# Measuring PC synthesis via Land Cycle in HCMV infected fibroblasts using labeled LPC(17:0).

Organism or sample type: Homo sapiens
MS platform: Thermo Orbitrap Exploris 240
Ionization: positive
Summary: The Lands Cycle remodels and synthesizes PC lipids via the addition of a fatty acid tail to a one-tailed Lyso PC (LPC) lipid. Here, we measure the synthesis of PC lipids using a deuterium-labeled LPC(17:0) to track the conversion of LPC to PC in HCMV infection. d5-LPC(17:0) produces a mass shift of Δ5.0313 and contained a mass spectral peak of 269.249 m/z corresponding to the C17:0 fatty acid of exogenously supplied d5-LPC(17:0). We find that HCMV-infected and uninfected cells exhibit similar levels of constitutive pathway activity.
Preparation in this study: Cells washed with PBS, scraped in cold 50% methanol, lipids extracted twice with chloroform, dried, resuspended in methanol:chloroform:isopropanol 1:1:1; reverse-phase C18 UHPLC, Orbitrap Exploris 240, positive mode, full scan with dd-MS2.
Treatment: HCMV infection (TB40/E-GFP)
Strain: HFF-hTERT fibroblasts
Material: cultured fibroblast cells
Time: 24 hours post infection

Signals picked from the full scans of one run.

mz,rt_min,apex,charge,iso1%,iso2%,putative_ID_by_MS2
210.110,1.72,2.7e6,1,10,-,
446.144,1.88,1.2e7,-,-,-,
452.103,1.88,3.1e6,-,-,-,
473.144,1.88,2.8e6,1,28,6,
495.126,1.88,1.6e6,-,-,-,
451.100,1.91,1.2e7,-,-,-,
447.148,1.91,3.0e6,-,-,-,
231.035,1.91,1.7e6,1,6,-,
327.141,1.91,1.6e6,1,17,-,
500.379,1.91,1.6e6,-,-,-,C24H50O9 [M+NH4]+
430.121,1.92,6.2e6,-,-,-,
442.337,1.92,1.2e6,-,-,-,
217.019,1.96,1.0e6,-,-,-,
419.240,2.01,1.3e7,1,28,4,
267.123,2.01,4.9e6,-,-,-,C14H19O5+
440.281,2.01,3.6e6,1,25,5,
341.196,2.01,3.6e6,1,21,3,
445.237,2.01,3.4e6,1,25,-,
397.259,2.01,1.8e6,1,28,-,
323.185,2.01,1.6e6,1,20,-,C18H27O5+
439.285,2.01,1.0e6,-,-,-,
414.285,2.02,2.9e6,1,26,4,
285.133,2.02,2.2e6,-,-,-,C14H21O6+
490.171,2.02,1.3e6,-,-,-,
429.118,2.04,2.7e7,-,-,-,
558.421,2.04,1.4e6,-,-,-,
431.124,2.04,1.1e6,-,-,-,
407.074,2.14,1.2e7,-,-,-,
249.182,2.22,1.0e6,1,21,-,
791.158,2.25,3.4e6,1,45,-,
408.077,2.25,2.6e6,1,18,-,
385.092,2.28,2.2e7,-,-,-,
643.142,2.28,6.3e6,1,37,-,
402.118,2.29,1.7e7,1,24,3,
638.187,2.29,1.2e7,-,-,-,
621.158,2.29,4.2e6,1,33,10,
985.206,2.29,2.1e6,-,-,-,
1027.226,2.29,1.9e6,1,51,22,
616.463,2.29,1.5e6,-,-,-,C30H66NO11+
209.190,2.30,2.0e6,-,-,-,C14H25O+
386.095,2.31,4.5e6,1,16,-,
597.169,2.35,3.5e6,-,-,-,
577.134,2.36,6.3e7,1,32,7,
599.116,2.36,3.8e7,-,-,-,
1175.242,2.36,1.4e7,1,70,31,
983.200,2.36,1.2e7,1,54,-,
1170.286,2.36,6.3e6,1,60,30,
1219.268,2.36,1.4e6,-,-,-,
661.087,2.36,1.4e6,-,-,-,
594.160,2.38,2.5e8,1,33,8,
639.190,2.38,4.5e6,1,26,-,
674.505,2.38,1.0e6,-,-,-,
600.119,2.39,1.3e7,1,22,4,
615.090,2.39,3.1e6,1,33,12,
679.258,2.39,1.8e6,-,-,-,
657.074,2.48,2.3e6,-,-,-,
835.184,2.63,2.5e6,1,49,-,
830.229,2.65,8.2e6,1,45,15,
678.254,2.65,5.1e6,-,-,-,
1022.271,3.16,1.6e6,1,59,21,
786.203,3.60,1.1e7,1,45,12,
791.158,3.60,4.8e6,1,43,12,
984.204,4.18,2.0e6,1,34,-,
983.200,4.21,3.5e6,-,-,-,
978.245,4.22,7.2e6,1,58,20,
1175.242,4.27,1.4e6,1,70,28,
1170.287,4.29,4.8e6,-,-,-,
1171.290,4.34,3.4e6,1,42,13,
315.174,4.42,2.0e6,1,24,-,
228.232,4.42,1.9e6,-,-,-,
1362.330,4.48,1.0e6,-,-,-,
496.340,4.60,2.7e6,-,-,-,LPC 16:0; C24H50NO7P [M+H]+
269.099,4.65,1.3e6,1,18,4,
522.355,4.69,3.3e6,1,32,5,LPC 18:1; C26H52NO7P [M+H]+
242.248,4.69,1.6e6,-,-,-,
515.386,4.89,4.3e7,1,27,5,
510.355,4.89,8.7e6,1,27,5,
514.380,4.89,1.8e6,-,-,-,
537.369,4.90,2.6e6,1,27,5,
468.308,4.90,1.3e6,1,25,4,LPE 17:0; C22H46NO7P [M+H]+
650.439,4.91,1.3e6,1,40,10,
674.463,5.04,1.2e6,1,45,82,
256.263,5.06,6.1e7,1,18,1,
511.520,5.06,1.6e6,1,36,7,
278.245,5.07,2.0e6,1,17,-,
482.324,5.15,1.3e6,-,-,-,
524.371,5.16,4.1e6,1,30,5,LPC 18:0; C26H54NO7P [M+H]+
353.266,5.18,1.9e6,1,22,2,
313.274,5.18,1.5e6,1,20,-,
530.441,5.18,1.4e6,1,34,8,
282.279,5.22,8.7e6,1,21,2,
270.279,5.26,6.2e6,1,19,2,
339.287,5.55,1.7e6,1,20,-,
567.582,5.58,2.1e6,1,35,10,
284.295,5.59,7.9e7,1,20,2,
306.277,5.59,2.2e6,1,23,2,
381.298,5.65,1.5e7,1,23,3,
365.303,5.65,1.6e6,1,24,-,
402.338,5.65,1.5e6,1,23,-,
407.294,5.65,1.3e6,1,26,-,
341.305,5.66,1.1e7,1,21,3,
359.316,5.66,8.4e6,1,24,3,
739.606,5.66,1.2e6,1,45,11,
376.342,5.66,1.1e6,1,24,-,
310.310,5.69,1.0e6,1,26,-,
353.303,5.77,2.3e6,1,21,2,
331.321,5.77,1.0e6,1,21,-,
401.341,5.79,7.2e6,1,31,5,
423.323,5.79,1.6e6,1,30,5,
391.284,5.92,4.7e7,1,27,3,
492.405,5.92,2.1e7,1,34,6,
413.266,5.92,9.6e6,1,28,4,
478.389,5.92,4.6e6,1,30,5,
279.159,5.92,3.1e6,1,16,2,
803.543,5.92,2.5e6,1,52,19,
450.358,5.92,2.4e6,1,30,5,
798.588,5.92,1.6e6,1,57,16,
371.316,5.96,8.1e6,1,24,3,
472.436,5.96,1.7e6,1,28,4,
367.318,5.98,1.1e6,1,21,-,
1153.720,6.00,3.6e6,1,65,25,
1175.702,6.00,2.0e6,1,70,27,
312.326,6.03,2.1e6,1,22,3,
338.342,6.07,3.2e7,1,23,3,C22H44NO+
360.324,6.07,2.9e6,1,26,3,
439.462,6.07,2.4e6,1,28,3,
675.676,6.07,1.4e6,1,49,12,
558.473,6.13,7.0e6,1,33,7,
642.567,6.13,4.6e6,1,44,10,
397.331,6.13,4.2e6,1,26,3,
563.428,6.13,2.8e6,1,35,7,
369.300,6.13,1.7e6,1,22,-,C22H41O4+
419.316,6.32,1.3e6,1,29,-,
675.544,6.38,5.5e6,1,43,10,C37H75N2O6P [M+H]+
762.624,6.38,1.7e6,1,52,14,
1024.678,6.39,4.5e6,1,61,23,
1046.660,6.39,2.7e6,1,64,21,
902.575,6.45,1.5e6,1,56,-,PI 38:5; C47H81O13P [M+NH4]+
907.531,6.45,1.0e6,1,50,15,C47H81O13P [M+Na]+
340.357,6.46,1.2e6,1,21,-,
678.507,6.49,3.7e6,1,39,9,
702.563,6.49,2.2e6,-,-,-,
797.530,6.49,1.6e6,1,43,10,C42H79NaO10P+
792.575,6.49,1.4e6,1,48,15,
701.559,6.53,4.7e6,-,-,-,
884.607,6.54,1.5e6,1,50,16,
677.559,6.54,1.5e6,1,41,9,
862.625,6.55,2.2e6,1,56,19,Hex2Cer 34:1;O2; C46H87NO13 [M+H]+
873.549,6.55,1.7e6,1,47,15,
890.575,6.57,5.3e6,1,52,17,
895.531,6.57,3.3e6,1,50,16,C46H81O13P [M+Na]+
613.519,6.57,1.8e6,1,45,8,C40H69O4+
1038.693,6.59,1.0e6,1,58,25,
704.523,6.60,1.3e7,1,42,11,
689.559,6.60,5.9e6,1,41,9,
719.570,6.60,2.1e6,1,42,10,
728.523,6.60,1.3e6,1,49,-,C40H75NO8P+
859.531,6.62,2.1e6,1,43,25,C43H81O13P [M+Na]+
577.519,6.62,1.9e6,1,43,9,C37H69O4+
878.576,6.62,1.3e6,1,58,-,
837.549,6.62,1.2e6,1,50,15,C43H81O13P [M+H]+
854.575,6.63,2.7e6,1,45,14,
429.373,6.63,2.1e6,1,31,6,C29H49O2+
709.554,6.63,1.2e6,-,-,-,
692.523,6.70,4.5e6,1,44,10,
462.146,6.71,3.8e7,1,36,22,
429.089,6.71,2.7e7,1,34,22,
445.120,6.71,1.7e7,1,36,22,
359.029,6.71,1.2e7,1,26,17,
341.018,6.71,3.1e6,-,-,-,
880.591,6.71,2.8e6,1,48,16,
373.044,6.71,1.7e6,1,28,18,
603.535,6.71,1.3e6,1,49,9,C39H71O4+
357.013,6.71,1.1e6,1,27,-,
863.564,6.71,1.0e6,1,49,17,C45H83O13P [M+H]+
885.546,6.72,2.0e6,1,45,-,C45H83O13P [M+Na]+
697.554,6.73,1.3e6,1,48,-,
537.535,6.73,1.0e6,1,42,-,C34H69N2O2+
531.408,6.74,3.7e6,1,34,-,C30H59O5S+
715.575,6.74,2.3e6,1,46,-,
632.528,6.74,1.3e6,1,45,-,
764.640,6.76,3.0e6,1,48,14,
691.575,6.76,1.0e6,1,51,-,
909.546,6.78,3.7e6,1,55,-,
627.534,6.78,3.1e6,1,44,-,
887.564,6.78,2.3e6,1,60,-,
730.538,6.79,2.0e7,1,42,-,
904.591,6.79,8.4e6,1,56,-,
530.441,6.79,8.1e6,1,34,6,
614.535,6.79,5.9e6,-,-,-,
742.538,6.79,2.3e6,1,51,16,C41H76NO8P [M+H]+
754.538,6.79,1.3e6,1,46,-,
600.520,6.79,1.1e6,1,48,-,
703.575,6.80,2.5e8,1,43,11,
725.556,6.80,1.3e7,1,40,9,
369.300,6.80,4.3e6,1,23,4,C22H41O4+
729.571,6.80,1.6e6,-,-,-,
535.397,6.80,1.1e6,-,-,-,
804.553,6.80,1.0e6,1,51,-,C46H79NO8P+
722.553,6.82,2.0e6,-,-,-,
